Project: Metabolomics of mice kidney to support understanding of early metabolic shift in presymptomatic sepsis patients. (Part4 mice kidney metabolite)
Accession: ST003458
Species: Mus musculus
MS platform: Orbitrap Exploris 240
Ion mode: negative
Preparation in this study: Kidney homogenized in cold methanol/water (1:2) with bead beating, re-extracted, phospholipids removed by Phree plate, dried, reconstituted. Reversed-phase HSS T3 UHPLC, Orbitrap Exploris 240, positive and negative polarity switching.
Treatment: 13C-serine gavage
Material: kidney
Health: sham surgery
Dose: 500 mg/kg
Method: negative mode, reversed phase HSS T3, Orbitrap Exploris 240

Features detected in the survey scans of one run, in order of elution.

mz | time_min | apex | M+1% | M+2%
259.962 | 4.74 | 2.5e5 | - | -
251.931 | 4.74 | 1.8e5 | - | -
285.910 | 4.74 | 1.6e5 | - | -
99.045 | 4.74 | 1.6e5 | - | -
143.035 | 4.74 | 1.4e5 | - | -
136.863 | 4.74 | 1.3e5 | - | -
170.833 | 4.74 | 1.2e5 | 7 | 61
287.907 | 4.74 | 1.1e5 | - | -
101.024 | 4.74 | 8.4e4 | - | -
250.942 | 4.74 | 8.3e4 | - | -
260.971 | 4.74 | 7.3e4 | - | -
360.895 | 4.74 | 6.3e4 | - | -
141.868 | 4.74 | 5.2e4 | - | -
243.968 | 4.74 | 3.8e4 | - | -
249.091 | 4.75 | 6.4e4 | - | -
187.109 | 4.75 | 5.2e4 | - | -
137.036 | 4.75 | 3.8e4 | - | -
292.167 | 4.76 | 2.4e5 | 15 | -
356.000 | 4.76 | 1.1e5 | - | -
357.997 | 4.76 | 7.7e4 | - | -
376.057 | 4.76 | 6.8e4 | - | -
366.028 | 4.76 | 6.2e4 | - | -
257.819 | 4.79 | 1.1e5 | - | -
301.131 | 4.79 | 5.7e4 | - | -
231.099 | 4.79 | 4.7e4 | - | -
337.044 | 4.81 | 2.9e5 | 14 | -
197.902 | 4.83 | 2.9e5 | - | -
161.850 | 4.83 | 2.0e5 | - | -
293.885 | 4.83 | 1.1e5 | - | -
199.899 | 4.83 | 1.0e5 | - | -
283.856 | 4.83 | 8.5e4 | - | -
248.904 | 4.83 | 7.4e4 | - | -
286.189 | 4.83 | 6.5e4 | - | -
119.908 | 4.83 | 5.5e4 | - | -
275.918 | 4.83 | 5.1e4 | - | -
240.872 | 4.83 | 4.7e4 | - | -
285.853 | 4.83 | 4.6e4 | - | -
125.899 | 4.83 | 3.9e4 | - | -
141.913 | 4.84 | 6.1e4 | - | -
180.900 | 4.85 | 2.4e5 | - | -
326.830 | 4.85 | 1.3e5 | - | -
248.887 | 4.85 | 8.4e4 | - | -
149.887 | 4.85 | 7.4e4 | - | -
316.801 | 4.85 | 4.4e4 | - | -
229.874 | 4.86 | 2.4e5 | - | -
126.881 | 4.86 | 2.3e5 | - | -
170.871 | 4.86 | 2.2e5 | - | -
128.878 | 4.86 | 1.6e5 | - | -
172.868 | 4.86 | 1.5e5 | - | -
238.858 | 4.86 | 9.3e4 | - | -
197.890 | 4.86 | 7.4e4 | - | -
193.877 | 4.86 | 6.7e4 | - | -
328.828 | 4.86 | 4.7e4 | - | -
304.151 | 4.88 | 1.6e5 | - | -
255.822 | 4.88 | 1.1e5 | - | -
163.847 | 4.89 | 2.2e5 | - | -
209.834 | 4.89 | 1.9e5 | - | -
197.808 | 4.89 | 1.4e5 | - | -
195.811 | 4.89 | 9.7e4 | - | -
303.913 | 4.89 | 7.6e4 | - | -
230.843 | 4.89 | 7.4e4 | - | -
165.844 | 4.89 | 7.1e4 | - | -
201.889 | 4.89 | 7.0e4 | - | -
199.805 | 4.89 | 6.1e4 | - | -
157.863 | 4.89 | 3.8e4 | - | -
221.842 | 4.90 | 1.6e5 | - | -
267.848 | 4.90 | 4.3e4 | - | -
219.845 | 4.91 | 2.5e5 | - | -
433.188 | 4.91 | 1.5e5 | - | -
259.130 | 4.92 | 3.0e5 | - | -
323.934 | 4.92 | 6.3e4 | - | -
162.042 | 4.92 | 6.0e4 | - | -
351.932 | 4.94 | 3.0e5 | - | -
371.990 | 4.94 | 2.4e5 | - | -
353.929 | 4.94 | 1.8e5 | - | -
227.067 | 4.94 | 1.4e5 | - | -
341.060 | 4.94 | 1.2e5 | - | -
363.957 | 4.94 | 9.8e4 | - | -
273.073 | 4.94 | 7.6e4 | - | -
119.036 | 4.94 | 5.4e4 | - | -
320.886 | 4.94 | 5.4e4 | - | -
387.909 | 4.94 | 5.3e4 | - | -
389.906 | 4.94 | 4.8e4 | - | -
307.856 | 4.95 | 1.4e5 | - | -
231.871 | 4.95 | 8.4e4 | - | -
482.790 | 4.95 | 4.6e4 | 26 | -
158.908 | 4.95 | 4.1e4 | - | -
185.884 | 4.95 | 4.1e4 | - | -
224.895 | 4.95 | 4.0e4 | - | -
157.899 | 4.95 | 3.7e4 | - | -
338.859 | 4.96 | 7.2e4 | - | -
143.884 | 4.96 | 5.3e4 | - | -
100.934 | 4.97 | 2.6e5 | - | -
211.918 | 4.97 | 1.8e5 | - | -
219.863 | 4.97 | 1.6e5 | - | -
238.875 | 4.97 | 1.4e5 | - | -
123.902 | 4.97 | 1.3e5 | - | -
187.873 | 4.97 | 1.2e5 | - | -
148.879 | 4.97 | 1.1e5 | - | -
144.923 | 4.97 | 1.1e5 | - | -
167.928 | 4.97 | 1.0e5 | - | -
228.846 | 4.97 | 9.9e4 | - | -
123.878 | 4.97 | 9.7e4 | - | -
213.873 | 4.97 | 8.8e4 | - | -
133.907 | 4.97 | 8.4e4 | - | -
189.870 | 4.97 | 8.2e4 | - | -
153.913 | 4.97 | 7.6e4 | - | -
213.915 | 4.97 | 7.0e4 | - | -
252.916 | 4.97 | 6.6e4 | - | -
91.912 | 4.97 | 6.4e4 | - | -
242.887 | 4.97 | 6.0e4 | - | -
656.715 | 4.97 | 5.9e4 | - | -
453.786 | 4.97 | 5.6e4 | - | -
265.890 | 4.97 | 5.5e4 | - | -
122.894 | 4.97 | 5.1e4 | - | -
295.882 | 4.97 | 3.9e4 | - | -
234.924 | 4.97 | 3.8e4 | - | -
279.906 | 4.97 | 3.7e4 | - | -
498.785 | 4.97 | 3.7e4 | - | -
237.088 | 5.00 | 2.3e5 | - | -
383.114 | 5.00 | 1.1e5 | - | -
325.989 | 5.01 | 2.6e5 | - | -
136.910 | 5.01 | 2.1e5 | - | -
327.986 | 5.01 | 1.7e5 | - | -
338.015 | 5.01 | 9.6e4 | - | -
465.787 | 5.01 | 7.3e4 | - | -
554.719 | 5.01 | 4.1e4 | - | -
204.897 | 5.01 | 3.8e4 | - | -
98.907 | 5.01 | 3.6e4 | - | -
496.242 | 5.02 | 2.5e5 | 31 | -
258.916 | 5.02 | 5.7e4 | - | -
386.113 | 5.02 | 5.5e4 | - | -
210.885 | 5.02 | 5.1e4 | - | -
245.096 | 5.03 | 4.7e4 | - | -
401.967 | 5.04 | 2.7e5 | 26 | 31
429.912 | 5.04 | 9.9e4 | - | -
414.945 | 5.04 | 6.7e4 | - | -
395.932 | 5.04 | 6.5e4 | - | -
389.942 | 5.04 | 3.6e4 | - | -
320.173 | 5.05 | 2.2e5 | - | -
589.073 | 5.05 | 2.1e5 | - | -
270.084 | 5.05 | 1.9e5 | - | -
431.063 | 5.05 | 1.9e5 | - | -
335.061 | 5.05 | 1.7e5 | 13 | -
427.915 | 5.05 | 1.1e5 | - | -
588.066 | 5.05 | 1.0e5 | - | -
135.032 | 5.05 | 1.0e5 | - | -
339.838 | 5.05 | 1.0e5 | - | -
366.998 | 5.05 | 9.6e4 | - | -
512.928 | 5.05 | 7.5e4 | - | -
408.001 | 5.05 | 7.5e4 | - | -
383.043 | 5.05 | 6.6e4 | - | -
157.931 | 5.05 | 6.2e4 | - | -
143.952 | 5.05 | 5.0e4 | - | -
175.942 | 5.05 | 4.4e4 | - | -
511.920 | 5.05 | 4.2e4 | - | -
434.985 | 5.05 | 3.7e4 | - | -
466.923 | 5.05 | 3.7e4 | - | -
145.051 | 5.06 | 1.4e5 | - | -
484.936 | 5.06 | 1.3e5 | - | -
232.932 | 5.06 | 1.2e5 | 12 | -
449.967 | 5.06 | 1.0e5 | - | -
504.994 | 5.06 | 6.3e4 | - | -
229.937 | 5.06 | 5.6e4 | - | -
205.035 | 5.06 | 5.4e4 | - | -
110.976 | 5.06 | 4.6e4 | - | -
185.947 | 5.06 | 4.2e4 | - | -
459.996 | 5.07 | 2.0e5 | - | -
486.933 | 5.07 | 8.4e4 | - | -
428.059 | 5.07 | 7.5e4 | - | -
559.922 | 5.07 | 5.9e4 | - | -
520.914 | 5.07 | 4.6e4 | - | -
267.099 | 5.11 | 7.9e4 | - | -
187.109 | 5.12 | 2.6e5 | - | -
173.926 | 5.12 | 8.6e4 | - | -
119.908 | 5.12 | 7.3e4 | - | -
85.947 | 5.12 | 7.2e4 | - | -
227.905 | 5.12 | 6.8e4 | - | -
229.902 | 5.12 | 5.1e4 | - | -
346.047 | 5.13 | 2.0e5 | - | -
336.018 | 5.13 | 1.8e5 | - | -
325.989 | 5.13 | 1.5e5 | - | -
327.987 | 5.13 | 1.0e5 | - | -
202.072 | 5.13 | 6.4e4 | - | -
240.872 | 5.13 | 5.0e4 | - | -
307.856 | 5.14 | 1.4e5 | - | -
278.115 | 5.16 | 1.5e5 | - | -
511.793 | 5.16 | 9.0e4 | - | -
237.088 | 5.16 | 4.7e4 | - | -
453.786 | 5.16 | 4.7e4 | - | -
133.907 | 5.17 | 8.1e4 | - | -
179.936 | 5.17 | 6.5e4 | - | -
279.906 | 5.17 | 5.9e4 | - | -
125.899 | 5.17 | 4.7e4 | - | -
234.924 | 5.17 | 4.7e4 | - | -
169.907 | 5.17 | 3.6e4 | - | -
235.082 | 5.18 | 7.4e4 | - | -
251.104 | 5.19 | 1.5e5 | - | -
251.079 | 5.19 | 1.4e5 | - | -
375.943 | 5.19 | 7.1e4 | - | -
494.790 | 5.19 | 6.2e4 | - | -
396.001 | 5.19 | 5.6e4 | - | -
377.940 | 5.19 | 4.1e4 | - | -
123.902 | 5.20 | 1.2e5 | - | -
144.923 | 5.20 | 9.3e4 | - | -
199.899 | 5.20 | 9.0e4 | - | -
293.885 | 5.20 | 9.0e4 | - | -
213.873 | 5.20 | 8.9e4 | - | -
189.871 | 5.20 | 7.8e4 | - | -
252.916 | 5.20 | 6.7e4 | - | -
285.853 | 5.20 | 6.3e4 | - | -
352.854 | 5.20 | 4.8e4 | - | -
145.881 | 5.20 | 3.7e4 | - | -
238.875 | 5.22 | 1.4e5 | - | -
219.863 | 5.22 | 1.4e5 | - | -
187.873 | 5.22 | 1.2e5 | - | -
303.913 | 5.22 | 7.6e4 | - | -
275.918 | 5.22 | 4.6e4 | - | -
553.238 | 5.23 | 1.1e5 | - | -
185.884 | 5.23 | 4.1e4 | - | -
256.955 | 5.24 | 1.1e5 | - | -
308.125 | 5.24 | 6.9e4 | - | -
246.965 | 5.24 | 4.9e4 | - | -
142.051 | 5.25 | 1.7e5 | - | -
223.840 | 5.25 | 3.9e4 | - | -
223.902 | 5.26 | 1.0e5 | - | -
276.945 | 5.26 | 8.4e4 | - | -
248.904 | 5.26 | 7.6e4 | - | -
91.912 | 5.26 | 7.4e4 | - | -
143.884 | 5.26 | 6.0e4 | - | -
286.973 | 5.26 | 5.7e4 | - | -
265.890 | 5.26 | 5.5e4 | - | -
656.715 | 5.26 | 5.4e4 | - | -
197.902 | 5.28 | 2.3e5 | - | -
161.850 | 5.28 | 2.2e5 | - | -
163.847 | 5.28 | 2.1e5 | - | -
148.879 | 5.28 | 1.1e5 | - | -
201.889 | 5.28 | 9.3e4 | - | -
165.844 | 5.28 | 7.5e4 | - | -
153.913 | 5.28 | 6.9e4 | - | -
242.887 | 5.28 | 5.5e4 | - | -
219.845 | 5.29 | 2.9e5 | - | -
129.867 | 5.29 | 1.4e5 | - | -
257.819 | 5.29 | 1.1e5 | - | -
123.878 | 5.29 | 8.4e4 | - | -
259.816 | 5.29 | 4.3e4 | - | -
251.104 | 5.30 | 1.2e5 | - | -
233.096 | 5.31 | 1.9e5 | - | -
357.961 | 5.31 | 1.2e5 | - | -
359.958 | 5.31 | 8.3e4 | - | -
321.985 | 5.31 | 8.2e4 | - | -
332.014 | 5.31 | 5.4e4 | - | -
207.976 | 5.31 | 4.0e4 | - | -
350.033 | 5.32 | 1.9e5 | - | -
340.005 | 5.32 | 1.8e5 | - | -
360.062 | 5.32 | 1.7e5 | - | -
342.002 | 5.32 | 1.0e5 | - | -
315.065 | 5.32 | 5.6e4 | - | -
352.031 | 5.32 | 4.9e4 | - | -
531.221 | 5.32 | 3.8e4 | - | -
382.993 | 5.33 | 4.9e4 | - | -
407.933 | 5.35 | 1.0e5 | - | -
397.061 | 5.35 | 9.7e4 | - | -
427.991 | 5.35 | 7.4e4 | - | -
131.035 | 5.36 | 1.1e5 | - | -
309.109 | 5.36 | 9.1e4 | - | -
255.900 | 5.36 | 5.4e4 | - | -
482.790 | 5.36 | 5.4e4 | - | -
163.929 | 5.36 | 4.7e4 | - | -
265.929 | 5.36 | 4.4e4 | - | -
334.864 | 5.36 | 3.9e4 | - | -
275.957 | 5.36 | 3.9e4 | - | -
189.858 | 5.37 | 1.1e5 | - | -
288.145 | 5.37 | 9.2e4 | - | -
258.916 | 5.37 | 6.8e4 | - | -
292.130 | 5.37 | 6.5e4 | - | -
336.859 | 5.38 | 2.7e5 | 10 | 27
170.871 | 5.38 | 2.6e5 | - | -
126.881 | 5.38 | 2.6e5 | - | -
188.093 | 5.38 | 2.5e5 | - | -
187.861 | 5.38 | 1.8e5 | - | -
172.868 | 5.38 | 1.8e5 | - | -
185.845 | 5.38 | 1.2e5 | - | -
238.858 | 5.38 | 1.1e5 | - | -
182.897 | 5.38 | 9.8e4 | - | -
248.887 | 5.38 | 9.2e4 | - | -
193.877 | 5.38 | 8.7e4 | - | -
265.851 | 5.38 | 7.3e4 | - | -
240.855 | 5.38 | 7.1e4 | - | -
276.981 | 5.38 | 5.8e4 | - | -
297.827 | 5.38 | 4.1e4 | - | -
180.900 | 5.39 | 2.8e5 | - | -
136.910 | 5.39 | 2.4e5 | - | -
183.848 | 5.39 | 1.8e5 | - | -
326.830 | 5.39 | 1.4e5 | 15 | 40
312.095 | 5.39 | 1.2e5 | - | -
335.065 | 5.39 | 9.5e4 | - | -
197.890 | 5.39 | 9.1e4 | - | -
390.954 | 5.39 | 7.9e4 | - | -
207.919 | 5.39 | 5.0e4 | - | -
203.906 | 5.39 | 5.0e4 | - | -
400.983 | 5.39 | 4.1e4 | - | -
392.951 | 5.39 | 4.0e4 | - | -
292.167 | 5.40 | 1.4e5 | - | -
231.871 | 5.40 | 9.0e4 | - | -
168.836 | 5.43 | 1.0e5 | - | -
149.887 | 5.43 | 7.0e4 | - | -
308.864 | 5.43 | 5.2e4 | - | -
242.852 | 5.43 | 4.9e4 | - | -
233.861 | 5.43 | 4.8e4 | - | -
210.950 | 5.43 | 3.9e4 | - | -
476.776 | 5.43 | 3.7e4 | - | -
210.867 | 5.43 | 3.7e4 | - | -
265.119 | 5.44 | 1.5e5 | - | -
278.960 | 5.44 | 1.1e5 | - | -
288.989 | 5.44 | 1.1e5 | - | -
314.937 | 5.44 | 7.7e4 | - | -
146.073 | 5.44 | 6.5e4 | - | -
304.908 | 5.44 | 6.0e4 | - | -
268.932 | 5.44 | 5.3e4 | - | -
74.025 | 5.44 | 5.1e4 | - | -
306.905 | 5.44 | 4.6e4 | - | -
197.808 | 5.45 | 1.4e5 | - | -
167.928 | 5.45 | 1.3e5 | - | -
172.830 | 5.45 | 9.0e4 | - | -
133.907 | 5.45 | 7.5e4 | - | -
213.915 | 5.45 | 7.1e4 | - | -
203.886 | 5.45 | 6.8e4 | - | -
233.097 | 5.45 | 5.6e4 | - | -
224.895 | 5.45 | 5.6e4 | - | -
235.858 | 5.45 | 4.8e4 | - | -
141.913 | 5.45 | 4.4e4 | - | -
157.863 | 5.45 | 3.7e4 | - | -
255.822 | 5.46 | 1.2e5 | - | -
195.811 | 5.46 | 1.2e5 | - | -
228.846 | 5.46 | 9.9e4 | - | -
199.805 | 5.46 | 7.6e4 | - | -
283.856 | 5.46 | 7.4e4 | - | -
230.843 | 5.46 | 6.5e4 | - | -
157.899 | 5.46 | 5.2e4 | - | -
226.900 | 5.46 | 5.0e4 | - | -
185.875 | 5.46 | 3.7e4 | - | -
221.842 | 5.47 | 2.1e5 | - | -
279.099 | 5.47 | 7.1e4 | - | -
320.886 | 5.47 | 6.8e4 | - | -
316.801 | 5.47 | 6.2e4 | - | -
275.880 | 5.47 | 5.6e4 | - | -
267.848 | 5.47 | 4.4e4 | - | -
229.874 | 5.48 | 2.8e5 | - | -
211.918 | 5.48 | 2.4e5 | - | -
170.833 | 5.48 | 1.5e5 | - | -
133.907 | 5.48 | 8.6e4 | - | -
136.872 | 5.48 | 4.0e4 | - | -
101.934 | 5.50 | 3.9e4 | - | -
363.050 | 5.51 | 1.9e5 | - | -
272.125 | 5.51 | 1.4e5 | - | -
290.057 | 5.51 | 5.6e4 | - | -
317.091 | 5.51 | 5.1e4 | - | -
199.007 | 5.51 | 4.8e4 | - | -
180.034 | 5.51 | 3.8e4 | - | -
513.163 | 5.52 | 3.2e5 | - | -
154.089 | 5.52 | 2.7e5 | - | -
232.931 | 5.52 | 2.7e5 | 18 | -
255.045 | 5.52 | 2.4e5 | - | -
437.144 | 5.52 | 2.1e5 | - | -
188.941 | 5.52 | 2.1e5 | 22 | -
447.177 | 5.52 | 2.0e5 | - | -
436.135 | 5.52 | 2.0e5 | - | -
217.119 | 5.52 | 2.0e5 | - | -
321.001 | 5.52 | 1.9e5 | - | -
488.178 | 5.52 | 1.9e5 | - | -
390.149 | 5.52 | 1.3e5 | - | -
240.109 | 5.52 | 1.3e5 | - | -
157.931 | 5.52 | 1.3e5 | - | -
305.989 | 5.52 | 1.2e5 | - | -
229.937 | 5.52 | 1.2e5 | - | -
185.947 | 5.52 | 1.2e5 | - | -
302.080 | 5.52 | 1.2e5 | - | -
143.952 | 5.52 | 9.6e4 | - | -
548.133 | 5.52 | 9.5e4 | - | -
457.146 | 5.52 | 9.2e4 | - | -
309.984 | 5.52 | 9.0e4 | - | -
175.942 | 5.52 | 7.4e4 | - | -
429.977 | 5.52 | 7.1e4 | - | -
203.082 | 5.52 | 7.0e4 | - | -
458.153 | 5.52 | 7.0e4 | - | -
189.940 | 5.52 | 7.0e4 | - | -
161.046 | 5.52 | 6.8e4 | - | -
186.934 | 5.52 | 6.2e4 | - | -
473.988 | 5.52 | 5.6e4 | - | -
465.954 | 5.52 | 5.0e4 | - | -
265.023 | 5.52 | 4.9e4 | - | -
191.020 | 5.52 | 4.8e4 | - | -
142.944 | 5.52 | 4.7e4 | - | -
316.018 | 5.52 | 4.6e4 | - | -
110.976 | 5.52 | 3.9e4 | - | -
367.027 | 5.52 | 3.7e4 | - | -
493.993 | 5.52 | 3.7e4 | - | -
512.155 | 5.53 | 2.5e5 | - | -
326.060 | 5.53 | 2.2e5 | - | -
